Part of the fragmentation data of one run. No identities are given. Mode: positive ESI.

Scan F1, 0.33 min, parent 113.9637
90.9477 100
108.9583 21
113.9637 35

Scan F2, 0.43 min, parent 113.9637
90.9477 100
108.9583 22
113.9637 39

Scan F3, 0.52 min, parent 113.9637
90.9477 100
108.9583 20
113.9637 37

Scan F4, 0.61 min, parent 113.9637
90.9477 100
108.9583 22
113.9637 37

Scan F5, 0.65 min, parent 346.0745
84.9599 13
102.9705 5
107.0602 4
185.0822 26
186.0899 10
218.1319 5
221.0591 100
246.1337 22
277.0170 10
295.0273 7
305.0118 62
323.0224 17

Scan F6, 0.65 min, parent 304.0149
109.0716 3
186.0864 18
187.0937 49
205.0352 2
207.0329 13
222.0623 16
223.0563 8
224.0592 100
304.0163 3

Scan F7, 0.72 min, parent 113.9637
90.9477 100
108.9582 22
113.9637 36

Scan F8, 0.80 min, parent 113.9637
90.9477 100
108.9583 23
113.9637 38

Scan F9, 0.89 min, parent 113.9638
90.9478 100
108.9583 21
113.9637 37

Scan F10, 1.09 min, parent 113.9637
86.0601 3
90.9477 100
108.9583 22
113.9637 37

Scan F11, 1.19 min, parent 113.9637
90.9477 100
108.9582 23
113.9637 38

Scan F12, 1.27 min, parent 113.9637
90.9477 100
108.9583 22
113.9637 37

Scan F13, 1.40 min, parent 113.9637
90.9477 100
108.9582 22
113.9636 40

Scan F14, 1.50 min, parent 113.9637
90.9477 100
108.9582 20
113.9636 37

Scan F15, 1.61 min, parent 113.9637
90.9477 100
108.9582 22
113.9637 36

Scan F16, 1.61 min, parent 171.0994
83.0494 5
88.9527 9
89.0712 16
111.0440 12
120.0232 5
130.0082 5
139.0390 9
142.1477 5
148.0182 10
171.0991 100

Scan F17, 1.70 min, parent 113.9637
90.9477 100
108.9582 22
113.9636 36

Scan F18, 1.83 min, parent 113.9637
90.9478 100
108.9584 21
113.9637 36

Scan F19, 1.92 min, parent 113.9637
90.9477 100
108.9583 22
113.9637 38

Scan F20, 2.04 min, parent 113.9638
90.9477 100
91.0574 2
108.9583 20
113.9637 37

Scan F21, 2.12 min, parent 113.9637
90.9477 100
108.9583 20
113.9637 35

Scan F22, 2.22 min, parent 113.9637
90.9477 100
91.0573 2
108.9583 22
113.9637 36

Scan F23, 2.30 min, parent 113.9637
90.9478 100
91.0574 3
108.9583 20
113.9637 37

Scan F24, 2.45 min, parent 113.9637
90.9478 100
91.0574 3
108.9583 21
113.9637 35

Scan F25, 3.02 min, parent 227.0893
107.0855 6
123.0807 12
125.0962 14
167.0706 13
169.0855 8
194.1003 5
227.0890 100

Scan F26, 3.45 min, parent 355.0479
76.8781 3
78.8991 3
92.0493 4
108.0444 9
109.1080 4
119.0502 4
130.0167 7
151.9154 4
156.0114 18
178.0864 8
182.0479 73
197.0787 4
200.0584 13
285.0212 10
316.9194 4
355.0435 100

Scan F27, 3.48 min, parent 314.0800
92.0493 10
93.0529 12
108.0443 21
109.0479 15
156.0769 50
157.0139 5
157.0812 38
158.0064 32
159.0106 30
159.0844 7
220.0187 5
221.0227 4
231.0830 5
246.1064 26
314.0806 100

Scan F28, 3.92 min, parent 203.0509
97.0106 4
103.0820 2
106.1205 2
109.0104 5
125.0054 34
185.0428 4
186.0497 64
203.0503 100

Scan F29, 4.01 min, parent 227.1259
90.9766 9
108.9091 7
110.9277 5
123.0808 10
155.0701 8
167.0706 10
181.0850 10
200.0298 6
209.1530 8
227.1257 100

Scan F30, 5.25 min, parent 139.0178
90.9476 16
93.0701 5
97.0648 6
97.9688 2
97.9913 72
108.9585 2
111.0440 4
113.9637 100
116.0018 51
116.9719 3
121.0397 15
121.0649 2
121.1015 4
131.9743 43
134.0123 12
139.0181 3

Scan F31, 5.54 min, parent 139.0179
83.0496 2
90.9477 19
93.0700 4
97.0647 6
97.9913 75
108.9582 3
111.0442 3
113.9637 100
116.0019 48
121.0397 14
121.1011 4
123.8710 2
131.9742 46
134.0122 10

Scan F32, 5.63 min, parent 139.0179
83.0492 2
90.9477 16
95.0852 3
97.0648 6
97.9914 50
108.9580 5
111.0439 5
111.0802 2
113.9637 100
116.0019 37
121.0396 10
121.0655 3
121.1010 3
131.9742 47
134.0125 9

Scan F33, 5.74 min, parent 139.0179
90.9478 17
93.0696 3
97.0647 6
97.9914 62
108.9584 3
111.0442 3
113.9637 100
116.0019 34
121.0397 10
121.1007 4
131.9742 41
134.0124 9
139.0173 2

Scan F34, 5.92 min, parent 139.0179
80.0806 2
83.0492 2
90.9477 18
93.0698 3
97.0649 7
97.9914 53
108.8451 2
108.9582 3
111.0441 4
113.0406 2
113.9637 100
116.0019 30
121.0399 14
121.1013 4
131.9742 45
134.0121 7

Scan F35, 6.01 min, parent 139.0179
90.9477 16
93.0698 3
95.0854 2
97.0648 7
97.9913 52
108.9581 3
111.0444 3
113.9637 100
116.0019 30
121.0394 11
121.1009 5
131.9741 41
134.0123 12

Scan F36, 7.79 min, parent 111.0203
88.0043 100
91.0541 8
93.0700 14
97.0096 65

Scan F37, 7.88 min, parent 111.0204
83.0605 12
88.0043 100
93.0700 23
97.0096 69

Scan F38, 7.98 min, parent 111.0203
83.0607 18
88.0043 100
93.0699 25
97.0097 83
111.0205 10

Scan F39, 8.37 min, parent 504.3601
149.0417 2
181.0189 2
235.0518 41
235.0733 4
291.1146 63
347.1772 100
403.2396 35
459.3031 20
462.1014 3
504.3593 6

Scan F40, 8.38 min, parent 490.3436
235.0518 33
291.1149 67
347.1773 100
347.2178 7
378.3326 4
402.4774 4
403.2397 30
459.3016 11

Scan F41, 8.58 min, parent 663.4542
327.0781 27
383.1407 45
439.2033 64
495.2658 100
551.3284 42
607.3909 27
663.4521 6

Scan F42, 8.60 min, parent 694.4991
91.9027 4
91.9075 2
154.0120 2
327.0760 9
383.1410 31
439.2035 55
495.2658 100
551.3286 38
607.3900 29
663.4554 17

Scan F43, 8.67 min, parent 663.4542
251.0467 3
327.0782 34
383.1409 59
439.2035 73
495.2660 100
551.3286 44
607.3911 26
663.4541 6

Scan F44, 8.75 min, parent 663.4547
327.0781 28
383.1407 47
439.2035 62
495.2659 100
551.3290 39
607.3914 25
663.4540 5

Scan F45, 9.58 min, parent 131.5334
78.9991 3
88.0043 100
97.0095 61
100.0139 3
106.0148 3
111.0201 8
115.9640 34
116.9719 7

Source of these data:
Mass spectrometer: Q Exactive
Run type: blank
Dataset: Homechem LCMS data
MassIVE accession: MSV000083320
